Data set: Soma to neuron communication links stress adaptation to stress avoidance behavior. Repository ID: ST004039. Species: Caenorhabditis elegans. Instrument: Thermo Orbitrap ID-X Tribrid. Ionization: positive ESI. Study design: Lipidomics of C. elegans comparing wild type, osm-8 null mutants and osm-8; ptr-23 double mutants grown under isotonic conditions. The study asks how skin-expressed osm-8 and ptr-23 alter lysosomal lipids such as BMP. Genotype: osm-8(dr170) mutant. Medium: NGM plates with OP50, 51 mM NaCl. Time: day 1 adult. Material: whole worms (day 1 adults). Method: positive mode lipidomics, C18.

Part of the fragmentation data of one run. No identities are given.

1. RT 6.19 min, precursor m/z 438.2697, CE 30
95.0854 655, 239.1492 1000, 296.3592 476, 332.3979 475

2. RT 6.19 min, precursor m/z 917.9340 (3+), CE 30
202.1079 136, 285.1814 132, 385.2689 88, 517.3552 82, 517.8567 106, 617.9070 208, 618.4089 91, 658.9511 118, 759.4937 105, 817.2089 98, 817.5440 117, 917.9381 1000, 1151.7351 104, 1434.9348 104

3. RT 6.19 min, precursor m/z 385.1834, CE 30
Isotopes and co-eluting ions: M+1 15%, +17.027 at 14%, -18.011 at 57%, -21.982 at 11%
88.1120 900, 97.0648 400, 109.0649 1000, 123.0415 688, 172.9119 396, 179.1052 497, 184.8603 318

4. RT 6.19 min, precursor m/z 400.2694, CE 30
52.6058 275, 55.4339 258, 73.1733 277, 86.2473 299, 88.1124 1000, 91.1933 282, 102.1276 481, 304.4965 239, 361.8150 257

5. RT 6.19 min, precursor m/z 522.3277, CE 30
88.1124 1000, 122.1264 615, 245.0556 683, 372.9821 634, 392.8825 673

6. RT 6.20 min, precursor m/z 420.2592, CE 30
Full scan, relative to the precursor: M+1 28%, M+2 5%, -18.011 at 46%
59.0604 684, 88.1118 1000, 97.0652 585, 99.0442 650, 395.3043 586

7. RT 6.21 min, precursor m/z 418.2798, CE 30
59.0604 621, 68.0819 284, 74.0963 527, 88.1119 1000, 92.8610 312, 102.1287 367, 137.0965 283, 350.0449 338

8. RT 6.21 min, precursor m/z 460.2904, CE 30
59.0602 271, 74.0962 262, 88.1119 467, 119.0858 573, 159.0649 1000, 383.3157 827

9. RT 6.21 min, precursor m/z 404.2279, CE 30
67.9150 238, 76.0628 211, 88.1120 1000, 99.0439 294

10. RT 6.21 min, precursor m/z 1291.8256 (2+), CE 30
184.1696 314, 202.1074 127, 216.1231 194, 284.1863 78, 285.1807 181, 298.2022 107, 367.2592 84, 385.2686 83, 467.3431 56, 485.2859 56, 499.3030 65, 568.3636 72, 581.3782 65, 1291.8290 1000

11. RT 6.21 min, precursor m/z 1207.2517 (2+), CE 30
166.1591 215, 202.1069 189, 216.1230 832, 285.1810 146, 298.2012 191, 367.2586 101, 485.2831 105, 499.3026 181, 581.3775 108, 782.4772 112, 1207.2559 1000, 1549.9473 81, 2115.4385 93, 2116.2925 108

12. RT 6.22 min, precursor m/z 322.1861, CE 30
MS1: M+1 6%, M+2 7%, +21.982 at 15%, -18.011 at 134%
52.3263 815, 67.2089 726, 100.7473 946, 112.8546 784, 146.9600 1000

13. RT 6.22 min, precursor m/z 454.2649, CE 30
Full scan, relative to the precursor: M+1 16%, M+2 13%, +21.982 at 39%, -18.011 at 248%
59.0605 770, 143.9449 1000, 337.4017 929

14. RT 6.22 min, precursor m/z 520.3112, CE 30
59.0604 456, 88.1119 1000, 97.0650 364, 123.1169 400, 403.2824 317

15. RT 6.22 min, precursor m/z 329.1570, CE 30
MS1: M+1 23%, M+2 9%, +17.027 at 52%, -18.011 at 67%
77.0161 401, 171.7934 446, 255.1201 811, 329.1568 1000

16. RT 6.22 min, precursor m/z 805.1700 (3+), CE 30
184.0733 676, 202.1073 310, 216.1230 1000, 285.1806 138, 298.1996 143, 485.2853 130, 499.3006 110, 533.3314 166, 674.9197 135, 733.7989 111, 805.1713 876, 982.5869 115, 1058.1660 142, 1058.6499 194

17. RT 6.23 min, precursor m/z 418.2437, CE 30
59.0603 714, 74.0964 570, 75.9950 353, 88.1120 1000, 97.0650 528, 99.0436 618, 123.0802 387, 345.6595 436

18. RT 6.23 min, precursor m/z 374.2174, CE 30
59.0604 840, 67.0461 356, 74.0966 368, 88.1121 1000, 169.0878 382

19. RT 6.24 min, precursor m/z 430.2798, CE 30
60.9669 320, 88.1119 1000, 190.0468 284, 263.9047 306, 311.2949 425

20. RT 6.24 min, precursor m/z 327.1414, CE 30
56.1512 897, 63.4101 1000, 78.5645 898, 87.8679 982

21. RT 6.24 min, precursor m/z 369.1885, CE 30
70.8812 275, 181.0843 325, 209.0788 1000, 346.9033 245

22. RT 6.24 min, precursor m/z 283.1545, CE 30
100.9115 710, 104.9925 767, 209.0772 764, 273.7742 704, 283.1518 1000

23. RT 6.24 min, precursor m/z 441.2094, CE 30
59.0604 721, 102.0912 1000, 378.3315 341

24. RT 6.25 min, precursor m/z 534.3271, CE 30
59.0604 1000, 88.1122 419, 123.1160 336, 162.0460 281, 461.5420 312

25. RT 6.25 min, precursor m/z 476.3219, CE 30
54.0749 327, 59.0604 1000, 66.9181 384, 74.0964 403, 88.1117 751, 123.0410 458

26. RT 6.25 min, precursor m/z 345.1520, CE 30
59.0604 1000, 88.1120 342, 94.0902 333, 123.0419 367, 137.0570 621

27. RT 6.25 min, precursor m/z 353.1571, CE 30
84.9412 298, 94.0396 238, 123.0819 317, 255.2229 235, 265.1407 444, 353.1579 1000

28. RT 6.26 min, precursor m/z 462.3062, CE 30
50.9877 292, 59.0602 329, 88.1119 1000, 97.0647 367, 99.0441 382, 101.0597 517, 102.1281 413, 123.0800 414, 169.0863 396, 286.0190 304, 296.0367 311

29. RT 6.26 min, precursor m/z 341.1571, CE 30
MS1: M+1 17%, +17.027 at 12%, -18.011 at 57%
66.0715 239, 154.1664 244, 209.0780 509, 341.1574 1000

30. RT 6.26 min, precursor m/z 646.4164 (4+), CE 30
202.1077 190, 284.6830 206, 334.7262 191, 485.2900 149, 545.0103 136, 567.8621 173, 592.6373 178, 646.4109 1000, 762.4921 220, 768.4573 135
